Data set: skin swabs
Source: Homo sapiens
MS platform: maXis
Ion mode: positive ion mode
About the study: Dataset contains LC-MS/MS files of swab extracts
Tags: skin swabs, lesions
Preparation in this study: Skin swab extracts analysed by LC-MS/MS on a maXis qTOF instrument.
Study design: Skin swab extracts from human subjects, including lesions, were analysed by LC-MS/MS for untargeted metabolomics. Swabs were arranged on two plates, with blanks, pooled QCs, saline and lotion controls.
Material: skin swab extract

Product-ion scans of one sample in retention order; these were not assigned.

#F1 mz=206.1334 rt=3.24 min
117.066|1000
188.127|709
189.134|670
190.054|622
161.059|563
188.154|495

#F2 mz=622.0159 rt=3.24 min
228.117|1000
540.018|860
620.322|656
287.943|602
305.169|554
245.932|533
290.929|511
476.804|511
582.232|495
591.843|489

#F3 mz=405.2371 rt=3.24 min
193.049|1000
133.086|559
177.112|294
89.057|222
237.077|178
387.169|135
327.203|87
155.104|78
283.178|73
388.170|62

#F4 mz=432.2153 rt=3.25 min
432.221|1000
228.121|468
162.096|249
207.150|225
429.756|222
305.177|220
393.300|220
388.160|214
415.223|214
331.198|185

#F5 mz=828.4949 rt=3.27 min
811.497|1000
706.801|851
133.081|845
773.270|781
825.471|703
826.941|658
226.110|581
717.202|574
474.117|542
680.893|509

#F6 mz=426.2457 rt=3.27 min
133.086|1000
89.059|620
177.116|347
232.137|317
276.151|312
310.151|298
354.236|232
271.116|224
417.734|219
144.078|216

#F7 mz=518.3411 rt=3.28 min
501.322|1000
502.321|728
516.338|706
481.309|556
191.128|511
251.956|471
133.089|443
283.184|430
129.095|421
134.087|421

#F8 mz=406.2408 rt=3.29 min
89.055|1000
284.104|773
124.010|674
131.066|674
403.222|652
221.142|629
266.168|614
193.041|606
250.168|599
133.075|568

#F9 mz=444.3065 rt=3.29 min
133.086|1000
436.775|735
427.291|596
428.262|583
89.058|500
177.111|368
221.136|320
444.307|256
397.250|213
177.127|204

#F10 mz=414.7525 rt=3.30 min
397.243|1000
133.086|529
87.047|278
103.071|278
352.716|253
161.059|239
399.008|237
233.146|223
210.109|218
279.162|207

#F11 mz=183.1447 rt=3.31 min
156.138|1000
183.149|904
157.140|83
141.956|80
159.967|48
176.119|22

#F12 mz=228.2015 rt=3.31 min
183.148|1000
160.032|256
208.991|151
149.060|148
162.968|107

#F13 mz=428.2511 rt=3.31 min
133.086|1000
89.060|997
177.112|286
191.124|163
191.089|136
155.104|133
205.142|131
364.230|131
124.072|122
239.160|122

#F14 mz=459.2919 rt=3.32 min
133.084|1000
103.039|551
117.054|514
457.223|500
103.080|458
311.164|448
179.122|430
423.186|425
418.810|406
265.086|388

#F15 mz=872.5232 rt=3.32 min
855.511|1000
228.129|882
133.082|729
753.048|594
177.111|500
402.768|447
263.159|441
827.144|429
649.139|417
788.159|400

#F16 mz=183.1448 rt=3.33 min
183.148|1000
156.138|991
157.140|128
161.100|85
141.958|31
97.966|30
115.057|23

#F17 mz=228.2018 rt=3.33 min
183.150|1000
228.206|685
191.183|198
226.110|188
210.142|168
192.948|154
191.028|147
163.941|142
193.086|133
156.137|62

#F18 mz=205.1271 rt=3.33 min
205.130|1000
186.111|134
102.053|70
178.119|50

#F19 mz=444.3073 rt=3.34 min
427.289|1000
103.075|649
177.113|649
103.039|552
133.083|387
147.094|378
436.775|346
429.272|340
437.271|292
428.290|271

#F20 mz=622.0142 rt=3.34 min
393.970|1000
290.930|941
540.006|829
541.021|784
289.939|776
252.931|762
133.084|739
292.918|717
357.207|702
309.945|649

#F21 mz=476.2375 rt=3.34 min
221.140|1000
133.087|679
473.811|624
447.243|586
239.091|575
431.182|558
469.254|547
192.987|442
270.160|437
90.063|420

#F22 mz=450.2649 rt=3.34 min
133.086|1000
193.047|692
177.112|632
89.060|449
221.140|242
431.185|223
265.163|212
281.099|205
237.079|156
199.126|154

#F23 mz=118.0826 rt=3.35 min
118.085|1000
74.948|141
102.057|134

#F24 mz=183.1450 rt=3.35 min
156.138|1000
141.957|204
161.096|103
97.967|94
123.000|86
159.967|75
81.069|66
165.064|59
143.096|53
169.081|51

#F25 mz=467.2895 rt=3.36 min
133.084|1000
458.792|779
89.060|682
459.292|474
450.271|468
461.267|387
467.296|337
177.109|298
450.781|278
451.288|161

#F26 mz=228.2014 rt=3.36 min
183.113|1000
194.996|804
149.067|761
139.112|750

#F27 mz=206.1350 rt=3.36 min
206.137|1000
188.126|205
102.055|190
170.114|158
131.076|145
76.076|143

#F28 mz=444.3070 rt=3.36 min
427.289|1000
444.312|512
428.290|399
193.050|346
191.124|319
442.304|267
177.114|237
437.270|212
103.041|206
282.138|204

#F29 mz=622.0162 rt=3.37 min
540.018|1000
393.970|883
579.265|400
205.084|396
352.950|373
455.988|373
310.940|362
199.083|340
517.812|336
229.917|313

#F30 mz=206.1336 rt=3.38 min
76.073|1000
188.160|573
188.127|521
178.110|313

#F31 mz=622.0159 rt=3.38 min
331.952|1000
311.935|976
327.179|904
227.926|880
456.001|880
177.108|792
229.926|768
563.349|768
298.000|760
575.338|752

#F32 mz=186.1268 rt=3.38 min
186.130|1000
145.103|558
158.114|481
181.126|382
163.110|352
135.082|302
145.932|284
163.171|278
125.981|254
164.117|191

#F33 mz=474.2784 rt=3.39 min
133.086|1000
177.110|489
89.059|261
199.121|169
221.137|161
134.087|149
472.281|117
472.339|92
265.165|89
284.145|83

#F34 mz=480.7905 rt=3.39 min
133.086|1000
89.060|708
177.113|701
221.137|267
87.042|240
353.209|209
397.236|169
479.248|165
309.192|140
199.123|124

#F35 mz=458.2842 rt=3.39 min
87.043|1000
442.279|613
177.112|477
191.092|451
263.189|451
386.024|447
441.264|438
199.117|426
147.104|400
332.175|379

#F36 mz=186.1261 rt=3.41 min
145.100|1000
163.112|540
95.012|378
103.058|350
168.101|265
128.089|223
139.110|155
143.955|74

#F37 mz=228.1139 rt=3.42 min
84.949|1000
205.105|771
153.964|695
163.938|686

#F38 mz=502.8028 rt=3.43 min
133.086|1000
177.112|720
89.060|542
221.140|302
309.190|274
199.123|264
485.300|186
230.150|178
501.254|169
134.087|155

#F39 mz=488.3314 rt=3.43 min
471.313|1000
103.036|548
133.086|517
103.074|508
89.062|469
147.099|432
486.337|350
117.067|325
191.128|308
147.065|302

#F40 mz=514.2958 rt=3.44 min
133.085|1000
177.113|998
505.289|480
89.059|437
505.794|274
221.140|269
502.812|260
166.088|258
503.317|215
175.096|208

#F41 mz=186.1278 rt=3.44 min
163.112|1000
145.102|635
142.966|362
181.126|280
168.107|273
127.090|260
121.096|240
141.127|227
162.006|227
146.108|224

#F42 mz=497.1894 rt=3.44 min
133.088|1000
177.113|914
459.286|546
203.073|453
439.102|424
302.684|416
221.148|405
494.810|387
159.096|375
178.117|375

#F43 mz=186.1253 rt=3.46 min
163.115|1000
127.095|298
103.057|146
181.948|130
125.058|120
144.918|99
145.106|96
119.955|94
98.935|89
181.128|76

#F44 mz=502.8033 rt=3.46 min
133.083|1000
177.109|704
265.162|665
485.285|620
147.065|560
243.152|515
103.042|503
272.151|503
89.059|455
309.184|455

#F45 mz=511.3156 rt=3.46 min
133.084|1000
103.039|468
503.320|277
221.135|225
309.198|192
177.111|172
315.093|163
398.243|163
178.123|162
235.111|156

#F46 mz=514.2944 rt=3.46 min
133.086|1000
177.114|924
89.060|649
221.140|237
134.089|230
249.179|214
175.092|195
514.299|156
239.111|153
89.041|149

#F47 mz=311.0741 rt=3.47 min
156.076|1000
156.010|683
245.104|296
218.022|247
108.044|174
92.049|100
157.080|84
155.068|71
173.058|65
230.079|56

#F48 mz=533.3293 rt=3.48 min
193.050|1000
177.113|800
519.244|753
133.085|747
237.078|710
515.341|534
524.830|471
527.801|382
516.308|273
265.169|249

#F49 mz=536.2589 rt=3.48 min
193.049|1000
519.241|878
133.083|529
89.059|427
177.112|407
333.062|306
237.075|299
533.365|247
524.831|201
221.135|188

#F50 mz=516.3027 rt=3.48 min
133.085|1000
177.112|409
89.060|245
193.047|211
175.096|169
237.075|146
243.152|143
283.175|142
249.175|139
245.144|132

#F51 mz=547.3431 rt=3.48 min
133.087|1000
177.108|562
434.229|312
529.244|297
102.066|247
384.235|230
545.359|204
268.973|202
502.810|198
429.107|189

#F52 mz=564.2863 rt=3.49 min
547.264|1000
228.120|901
333.059|726
341.960|679
561.406|661
89.048|620
436.070|597
193.053|579
170.922|532
507.513|526

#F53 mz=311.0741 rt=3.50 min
156.076|1000
156.010|612
218.021|270
92.052|157
245.108|128
155.063|109
157.079|85
154.990|75
309.112|73
228.120|70

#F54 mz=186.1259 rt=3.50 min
186.129|1000
163.112|860
167.112|248
127.096|211
163.937|207
168.119|192
101.002|188
181.132|182
145.103|173
158.117|169

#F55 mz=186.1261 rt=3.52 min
186.125|1000
163.114|599
145.113|202
83.083|195
149.096|195
139.115|188
181.125|167
181.109|165
183.124|162
142.083|158

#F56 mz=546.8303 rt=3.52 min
133.084|1000
177.109|429
89.059|427
339.715|354
221.140|336
546.835|315
103.044|303
353.209|266
131.072|249
312.207|247

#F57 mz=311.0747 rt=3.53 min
311.079|1000
108.044|576
92.050|311
293.148|295
225.875|260
188.823|254
139.053|242
293.286|221
85.098|206
306.898|173

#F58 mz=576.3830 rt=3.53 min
133.086|1000
568.849|569
177.111|390
193.051|296
89.059|238
221.141|233
559.370|189
563.267|182
569.357|150
353.725|137

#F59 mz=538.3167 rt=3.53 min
535.311|1000
177.109|991
221.140|991
103.040|871
235.026|845
536.294|845
133.084|819
265.161|732
174.101|715
117.089|698

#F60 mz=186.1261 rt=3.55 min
163.114|1000
145.103|687
186.129|457
127.092|437
99.063|272
169.978|196
89.046|185
158.118|169
181.132|169
142.085|146

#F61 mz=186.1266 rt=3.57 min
163.114|1000
186.130|896
145.104|487
169.119|250
127.082|172
113.060|146
164.120|144
167.111|133
182.021|119
163.933|53

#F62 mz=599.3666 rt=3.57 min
133.085|1000
590.863|874
177.113|439
591.363|332
89.060|276
221.134|257
582.357|249
591.874|245
593.353|236
596.349|182

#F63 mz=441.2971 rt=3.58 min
441.298|1000
133.091|467
101.060|336
205.139|328
283.003|325
195.012|310
191.123|299
422.285|292
350.949|281
228.146|266

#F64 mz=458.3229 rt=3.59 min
441.302|1000
101.058|287
147.101|269
161.116|239
219.162|195
321.229|181
103.075|175
277.163|166
159.117|163
200.129|154

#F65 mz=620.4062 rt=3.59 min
133.085|1000
89.061|538
177.111|471
613.377|330
612.873|322
193.050|285
613.885|234
131.071|219
415.980|198
614.390|173

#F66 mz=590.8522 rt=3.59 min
103.041|1000
133.087|887
177.111|831
103.074|635
89.057|498
177.132|484
546.832|407
339.202|365
552.679|361
191.148|347

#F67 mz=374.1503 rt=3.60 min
193.089|1000
210.111|542
182.083|397
151.039|336
226.215|282
257.171|271
193.129|259
312.944|259
305.980|256
165.053|244

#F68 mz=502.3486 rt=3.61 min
485.335|1000
486.332|419
89.058|322
161.096|211
365.253|211
192.986|199
307.202|197
161.111|182
447.161|180
311.204|175

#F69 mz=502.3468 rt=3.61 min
485.334|1000
311.203|244
485.411|218
191.128|203
164.920|171
255.116|170
499.259|168
309.192|161
486.325|155
342.860|151

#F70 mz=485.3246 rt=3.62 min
385.092|1000
482.359|391
265.162|388
249.162|372
173.092|345
147.102|303
210.122|290
283.157|280
191.136|276
462.026|266

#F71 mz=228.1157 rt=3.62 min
228.117|1000
193.152|151
209.026|135
185.100|104
155.095|98
209.968|86
209.161|72

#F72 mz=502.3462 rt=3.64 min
485.331|1000
205.141|475
486.333|385
133.087|360
307.207|228
500.346|187
219.162|166
233.135|151
147.106|147
499.259|140

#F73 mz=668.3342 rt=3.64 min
193.049|1000
237.076|432
622.030|315
651.314|262
665.201|93
194.050|91
369.157|82
623.042|80
460.092|75
612.672|72

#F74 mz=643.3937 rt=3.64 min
89.057|1000
133.084|667
634.883|584
221.137|504
155.102|369
177.107|366
227.088|363
565.067|360
635.394|360
124.081|333

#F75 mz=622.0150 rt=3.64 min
540.004|1000
267.939|855
612.867|848
527.116|809
325.134|796
89.058|763
133.088|763
557.977|691
230.144|651
500.143|651

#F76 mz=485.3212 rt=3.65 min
485.326|1000
177.108|994
103.075|818
196.124|806
469.271|733
482.351|636
483.215|624
191.125|612
384.109|612
385.103|509

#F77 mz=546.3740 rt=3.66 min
529.355|1000
530.369|743
133.084|591
364.196|476
544.330|435
104.079|405
290.182|342
237.164|323
193.131|312
191.130|301

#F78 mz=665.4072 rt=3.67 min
133.086|1000
665.414|662
622.030|603
89.057|426
656.894|393
657.405|335
237.074|307
177.111|303
647.423|189
193.057|183

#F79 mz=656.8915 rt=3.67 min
133.086|1000
177.110|558
655.341|501
131.068|437
102.058|330
221.146|310
220.022|295
282.185|283
654.352|280
90.056|271

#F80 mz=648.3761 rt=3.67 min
177.113|1000
133.085|990
89.057|331
221.137|245
219.120|169
135.091|161
479.250|145
265.159|143
115.071|140
351.212|135

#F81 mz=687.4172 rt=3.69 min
687.426|1000
133.085|682
177.112|522
678.914|394
611.328|195
679.412|190
461.269|178
134.091|165
262.123|151
286.027|148

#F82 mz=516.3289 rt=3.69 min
516.335|1000
500.322|386
499.310|370
277.163|343
133.084|314
455.152|197
331.158|193
291.181|185
351.181|185
309.207|175

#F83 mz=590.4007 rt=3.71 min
191.129|1000
573.379|886
177.109|859
363.154|670
415.250|622
407.211|562
155.098|551
588.395|535
285.186|519
103.074|487

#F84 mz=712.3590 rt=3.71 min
709.950|1000
712.369|965
709.441|923
133.083|689
237.072|442
177.110|418
193.051|330
700.919|318
89.057|208
121.091|198

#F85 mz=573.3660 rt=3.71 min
205.145|1000
101.093|528
87.044|500
131.072|455
527.768|443
113.058|420
175.127|420
385.071|420
147.104|415
246.866|415

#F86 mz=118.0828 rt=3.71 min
118.086|1000
118.123|138
117.096|135

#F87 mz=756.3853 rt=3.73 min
193.049|1000
237.076|348
739.373|203
194.054|148
281.106|138
238.080|131
740.378|99
753.499|96
89.061|91
177.122|86

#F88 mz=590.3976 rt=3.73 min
103.072|1000
307.216|847
133.083|803
191.125|700
369.231|618
573.384|596
574.394|590
147.099|585
205.135|585
104.076|552

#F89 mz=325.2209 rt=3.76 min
233.163|1000
234.174|411
86.092|395
307.203|283
223.046|254
308.229|241
301.102|207
135.111|202
307.108|194
255.008|188

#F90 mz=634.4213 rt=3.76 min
89.058|1000
617.415|995
504.262|637
103.074|552
511.250|528
177.109|481
559.357|472
540.221|462
460.307|434
483.298|420

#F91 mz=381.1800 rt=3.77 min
191.105|1000
335.174|591
130.050|399
209.117|395
208.969|392
239.128|344
190.093|334
221.104|331
103.078|294
145.105|291

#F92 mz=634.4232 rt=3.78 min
617.403|1000
133.085|418
632.403|289
285.168|279
89.062|266
630.809|251
632.460|239
253.168|231
277.131|231
369.282|216

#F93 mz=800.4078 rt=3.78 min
193.050|1000
194.049|677
238.078|574
237.073|471
369.151|447
299.105|377
635.132|357
193.084|344
281.102|344
227.064|324

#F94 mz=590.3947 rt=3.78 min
177.117|1000
191.121|467
332.323|438
390.215|421
572.332|388
155.099|343
103.068|339
289.123|331
249.163|314
274.168|310

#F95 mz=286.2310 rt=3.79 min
247.108|1000
225.135|573
251.164|550
183.174|436
228.123|422
200.020|394
267.114|371
197.120|330
269.245|294
265.106|289

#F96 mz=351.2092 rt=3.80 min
333.205|1000
179.103|677
315.197|456
287.200|435
165.088|423
287.224|384
243.185|329
334.198|326
289.109|320
291.156|320

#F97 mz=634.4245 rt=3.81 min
634.434|1000
617.419|353
618.419|225
191.135|197
291.092|148
147.072|145
99.044|133
107.046|127
105.092|125
412.115|124

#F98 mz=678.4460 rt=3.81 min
617.022|1000
285.152|891
89.056|841
337.113|823
615.276|748
405.007|723
293.168|705
662.438|680
133.083|672
158.093|588

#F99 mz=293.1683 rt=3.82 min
247.169|1000
293.171|316
275.166|188
229.161|146
219.174|65
145.099|63
258.154|62
248.171|58
203.091|58
288.196|55

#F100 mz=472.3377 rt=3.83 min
472.342|1000
455.321|591
219.172|302
205.137|282
86.101|206
83.023|198
469.337|181
439.765|177
321.221|169
247.113|154

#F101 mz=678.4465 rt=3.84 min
256.121|1000
147.106|889
676.290|744
161.116|720
453.003|704
121.065|664
107.967|640
133.089|640
191.126|632
471.257|632

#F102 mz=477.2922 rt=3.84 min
205.139|1000
221.127|931
461.705|767
302.053|741
237.087|681
149.024|621
272.013|621
281.132|621
239.152|569
417.176|569

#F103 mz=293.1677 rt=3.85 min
247.167|1000
293.170|267
203.092|138
229.157|99
201.172|94
248.166|91
274.191|91
275.164|83
179.109|80
185.042|80

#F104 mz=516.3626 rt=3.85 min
516.368|1000
499.348|961
103.075|702
263.181|463
89.058|369
171.109|310
147.100|289
291.105|274
161.107|265
434.337|245

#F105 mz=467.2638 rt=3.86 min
193.047|1000
133.085|328
194.051|300
237.073|221
89.058|200
87.043|136
131.078|130
175.096|125
101.057|117
390.204|117

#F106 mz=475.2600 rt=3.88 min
193.051|1000
353.207|146
149.028|142
203.034|138
133.084|136
472.336|133
110.038|132
194.062|129
147.095|121
237.074|107

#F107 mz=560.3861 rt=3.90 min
543.371|1000
103.077|742
133.084|401
133.104|398
373.686|398
270.845|395
228.117|378
558.323|354
455.244|348
474.472|334

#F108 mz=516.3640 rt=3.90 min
499.350|1000
516.370|707
205.143|416
228.118|385
318.691|363
219.154|324
221.142|324
500.353|313
147.076|271
514.359|271

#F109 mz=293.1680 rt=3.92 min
247.168|1000
293.171|362
275.170|136
248.178|129
229.158|125
169.102|118
151.114|102
211.165|92
133.101|89
191.038|89

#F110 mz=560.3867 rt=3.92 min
543.372|1000
460.774|387
119.102|297
470.716|292
147.112|280
411.079|267
499.003|256
178.112|241
191.135|236
296.774|220

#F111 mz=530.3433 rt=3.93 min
530.347|1000
513.326|649
233.128|386
320.130|348
223.148|279
101.058|272
175.090|266
380.158|253
164.102|244
451.090|244

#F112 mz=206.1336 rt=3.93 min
76.074|1000
170.116|673
188.132|218

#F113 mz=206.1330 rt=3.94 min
188.128|1000
178.126|597
182.069|575
103.055|484
170.113|484
105.031|387
165.094|349
184.992|296

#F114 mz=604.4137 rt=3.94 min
133.085|1000
587.405|953
177.112|443
588.411|433
131.070|402
161.111|396
588.359|384
200.098|375
168.115|371
325.400|371

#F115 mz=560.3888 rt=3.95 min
558.392|1000
543.374|912
103.073|593
262.122|551
234.173|518
557.658|509
365.255|491
251.170|444
204.761|421
260.061|417

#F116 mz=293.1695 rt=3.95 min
247.171|1000
204.145|304
138.126|249
96.088|204
165.124|185
199.152|178
291.200|157
173.093|152
184.113|131
219.130|126

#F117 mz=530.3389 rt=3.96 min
193.050|1000
513.326|917
237.077|609
177.112|429
147.105|398
189.042|396
344.184|306
100.114|284
133.087|242
327.145|239

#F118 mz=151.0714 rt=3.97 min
151.075|1000
107.085|416
108.089|128
132.003|81
121.054|79
119.084|71
120.087|59
